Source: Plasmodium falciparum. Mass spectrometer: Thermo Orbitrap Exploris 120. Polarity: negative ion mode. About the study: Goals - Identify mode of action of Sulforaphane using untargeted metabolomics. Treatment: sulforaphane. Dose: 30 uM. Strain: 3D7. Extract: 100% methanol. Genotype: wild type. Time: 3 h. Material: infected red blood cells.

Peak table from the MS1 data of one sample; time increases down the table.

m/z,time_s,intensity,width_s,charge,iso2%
787.532,1100,9.5e4,11,-,-
728.560,1100,8.2e4,24,-,-
314.729,1101,2.2e5,18,-,-
589.328,1101,1.4e5,14,-,-
472.665,1101,1.3e5,13,-,-
795.559,1101,1.3e5,57,1,-
296.798,1102,7.7e5,15,-,-
385.731,1102,2.9e5,15,-,-
372.734,1102,2.0e5,15,-,-
714.478,1102,1.8e5,13,-,-
390.700,1102,1.4e5,15,-,-
462.245,1102,1.4e5,7,-,-
378.728,1102,8.2e4,16,-,-
716.475,1102,8.1e4,6,-,-
301.767,1103,5.8e5,18,-,-
223.798,1103,5.5e5,26,-,-
305.763,1103,5.2e5,17,-,-
383.732,1103,4.1e5,16,-,-
374.732,1103,3.5e5,15,-,-
591.344,1103,3.3e5,25,1,-
392.698,1103,3.2e5,16,-,-
394.696,1103,2.4e5,16,-,-
310.733,1103,1.7e5,19,-,-
535.290,1103,1.3e5,44,-,-
474.663,1103,1.2e5,13,-,-
465.663,1103,1.2e5,14,-,-
463.665,1103,1.2e5,12,-,-
483.629,1103,8.7e4,14,-,-
295.803,1103,8.4e4,10,-,-
570.267,1103,8.3e4,6,-,-
724.989,1103,7.0e4,38,-,-
105.936,1104,6.4e5,14,-,-
746.516,1104,2.1e5,8,1,-
585.204,1104,1.2e5,17,-,-
289.796,1104,1.1e5,8,-,-
821.575,1105,5.2e5,43,-,-
218.828,1105,1.4e5,26,-,-
407.265,1105,8.4e4,13,-,-
616.371,1105,7.4e4,8,-,-
287.798,1106,4.2e5,18,-,-
